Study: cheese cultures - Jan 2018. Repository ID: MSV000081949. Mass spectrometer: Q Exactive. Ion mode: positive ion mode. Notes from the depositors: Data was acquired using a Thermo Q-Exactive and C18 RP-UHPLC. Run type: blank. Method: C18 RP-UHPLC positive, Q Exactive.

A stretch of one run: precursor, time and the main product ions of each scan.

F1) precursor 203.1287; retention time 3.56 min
MZ	93.951	111.968	119.086	121.076	122.071	128.073	162.103	162.997	163.086	163.098	163.110	186.102	187.098	188.856	198.149	203.131
Rel. Int.	4	6	5	21	6	4	36	5	8	9	6	18	7	5	4	100

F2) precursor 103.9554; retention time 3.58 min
MZ	58.065	59.061	60.081	62.929
Rel. Int.	7	10	100	7

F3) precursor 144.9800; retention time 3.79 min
MZ	62.929	103.955	121.966	144.982
Rel. Int.	17	12	100	12

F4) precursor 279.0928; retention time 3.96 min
MZ	78.989	90.977	197.954	208.909	219.056	279.093
Rel. Int.	3	6	3	3	23	100

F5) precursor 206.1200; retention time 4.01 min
MZ	58.066	115.964	116.053	116.972	133.975	156.991	164.118	165.114	165.991	184.001
Rel. Int.	4	100	5	4	34	10	3	9	7	12

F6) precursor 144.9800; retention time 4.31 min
MZ	62.929	103.956	121.966	144.982
Rel. Int.	17	13	100	13

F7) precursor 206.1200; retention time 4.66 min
MZ	58.066	115.964	116.053	123.044	124.087	133.975	149.060	156.991	164.119	165.114	165.991	166.097	184.001	206.117
Rel. Int.	7	100	6	3	4	31	4	9	6	11	8	4	11	12

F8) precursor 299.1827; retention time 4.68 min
MZ	162.998	253.178	299.183
Rel. Int.	10	10	100

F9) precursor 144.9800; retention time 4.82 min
MZ	62.929	103.956	121.966	144.982
Rel. Int.	17	12	100	14

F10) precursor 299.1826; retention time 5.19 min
MZ	162.997	253.178	299.183
Rel. Int.	9	7	100

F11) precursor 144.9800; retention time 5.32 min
MZ	62.929	103.955	121.966	144.982
Rel. Int.	18	12	100	14

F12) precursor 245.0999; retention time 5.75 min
MZ	52.909	77.086	158.824	163.098	187.098	190.185	203.129	204.074	245.100
Rel. Int.	3	3	3	7	4	3	6	30	100

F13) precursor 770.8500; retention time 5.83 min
MZ	90.977	158.964	226.951	294.939	362.926	430.914
Rel. Int.	52	59	100	4	16	5

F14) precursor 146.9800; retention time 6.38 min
MZ	64.928	64.955	83.013	97.008	102.989	104.908	105.954	122.019	123.023	123.964	124.015	142.026	146.980
Rel. Int.	15	9	5	7	4	4	11	22	14	100	59	7	8

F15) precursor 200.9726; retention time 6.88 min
MZ	55.935	72.938	88.969	90.874	90.948	105.936	107.950	113.964	117.959	125.961	128.951	129.953	131.974	135.945	137.964	146.961	153.957	155.975	156.983	158.961	159.946	176.983	177.957	193.804	200.972
Rel. Int.	37	8	31	4	6	5	9	7	5	20	100	6	9	40	6	77	38	62	5	37	5	37	51	5	22

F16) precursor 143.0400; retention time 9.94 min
MZ	56.965	70.013	78.997	79.018	84.960	88.023	97.008	102.013	102.970	120.024
Rel. Int.	10	17	4	100	47	51	13	6	9	71

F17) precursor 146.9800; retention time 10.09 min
MZ	64.928	64.955	97.008	105.954	122.019	123.023	123.964	124.015	128.950	142.026	146.980
Rel. Int.	15	6	9	9	21	11	100	88	3	10	9

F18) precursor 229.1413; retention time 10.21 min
MZ	161.008	229.141
Rel. Int.	3	100

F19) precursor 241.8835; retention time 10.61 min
MZ	57.070	69.070	71.086	88.076	200.201	201.204	208.883
Rel. Int.	11	4	4	4	100	13	3

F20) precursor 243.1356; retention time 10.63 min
MZ	50.065	57.070	83.019	91.055	109.101	123.081	134.180	178.960	201.203	243.138
Rel. Int.	4	5	5	4	6	5	4	8	7	100

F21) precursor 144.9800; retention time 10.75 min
MZ	62.929	103.955	121.966	144.982
Rel. Int.	16	12	100	13

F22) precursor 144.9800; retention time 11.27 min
MZ	62.929	103.955	121.966	144.982
Rel. Int.	18	12	100	13

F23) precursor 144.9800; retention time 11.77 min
MZ	62.929	103.955	121.966	144.982
Rel. Int.	19	13	100	13

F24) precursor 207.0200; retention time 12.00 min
MZ	115.964	116.973	133.975	156.991	165.113	165.991	166.097	184.001
Rel. Int.	100	4	30	11	8	6	3	12

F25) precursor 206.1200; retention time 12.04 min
MZ	58.066	115.964	116.053	116.972	124.087	133.975	156.991	165.113	165.991	184.002	206.118
Rel. Int.	4	100	4	3	3	34	9	7	6	12	6

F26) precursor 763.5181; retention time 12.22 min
MZ	59.061	60.045	101.071
Rel. Int.	32	12	100

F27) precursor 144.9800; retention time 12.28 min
MZ	62.929	103.955	121.966	144.982
Rel. Int.	16	12	100	13

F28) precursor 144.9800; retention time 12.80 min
MZ	62.929	103.955	121.966	144.982
Rel. Int.	16	12	100	14

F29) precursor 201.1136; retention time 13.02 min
MZ	64.978	74.097	90.977	108.022	117.959	159.158	160.087	176.924	184.088	201.115
Rel. Int.	10	12	14	6	6	7	10	6	8	100

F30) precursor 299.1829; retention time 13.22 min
MZ	74.981	80.064	90.976	113.078	162.998	253.178	276.732	299.183
Rel. Int.	2	2	3	3	12	5	3	100

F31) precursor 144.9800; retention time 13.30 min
MZ	62.929	103.956	121.966	144.982
Rel. Int.	16	11	100	13

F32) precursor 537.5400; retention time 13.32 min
MZ	71.086	90.977	279.879	281.295	282.278	283.282	299.306
Rel. Int.	3	4	4	30	100	5	20

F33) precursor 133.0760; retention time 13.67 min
MZ	88.004	89.002	90.001	98.007	99.006	101.011	107.012	110.060	112.018	117.959	118.967	119.957	133.076
Rel. Int.	5	100	16	57	11	6	4	8	12	24	7	5	52

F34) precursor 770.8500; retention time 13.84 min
MZ	90.977	158.964	226.952	294.939	362.926	430.914
Rel. Int.	46	57	100	4	13	5

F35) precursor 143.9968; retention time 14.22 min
MZ	56.965	70.013	79.018	84.960	88.023	121.966	122.019
Rel. Int.	13	25	100	7	37	6	6

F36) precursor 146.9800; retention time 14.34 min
MZ	64.928	64.955	83.013	92.018	97.008	102.989	105.954	122.019	123.023	123.964	124.015	142.026	146.980
Rel. Int.	16	9	8	5	5	5	13	20	9	100	56	8	9

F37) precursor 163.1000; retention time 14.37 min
MZ	82.014	100.024	116.966	118.035	121.958	123.040	139.982	140.030	140.973	141.051	163.098
Rel. Int.	14	100	5	34	12	11	11	27	8	4	25

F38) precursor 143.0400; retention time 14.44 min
MZ	56.965	60.958	70.013	79.018	84.960	88.023	97.008	120.024
Rel. Int.	10	4	21	100	11	44	5	23

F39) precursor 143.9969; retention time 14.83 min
MZ	56.965	78.997	79.018	84.960	88.023	97.008	102.013	102.970	120.024	120.981	121.966	122.019
Rel. Int.	4	3	23	100	12	14	3	18	47	6	4	58

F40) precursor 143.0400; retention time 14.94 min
MZ	56.965	70.013	78.997	79.018	84.960	88.023	97.008	102.013	102.970	120.024	120.981
Rel. Int.	4	6	5	37	94	21	19	8	19	100	6

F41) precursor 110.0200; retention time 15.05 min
MZ	56.965	77.999	79.018	87.004	88.004	88.023	96.009	97.009
Rel. Int.	12	9	11	100	10	10	10	9

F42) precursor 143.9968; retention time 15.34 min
MZ	56.965	78.997	79.018	84.960	88.023	97.008	102.013	102.970	120.024	120.981	122.019
Rel. Int.	3	3	12	100	7	11	3	20	39	7	58
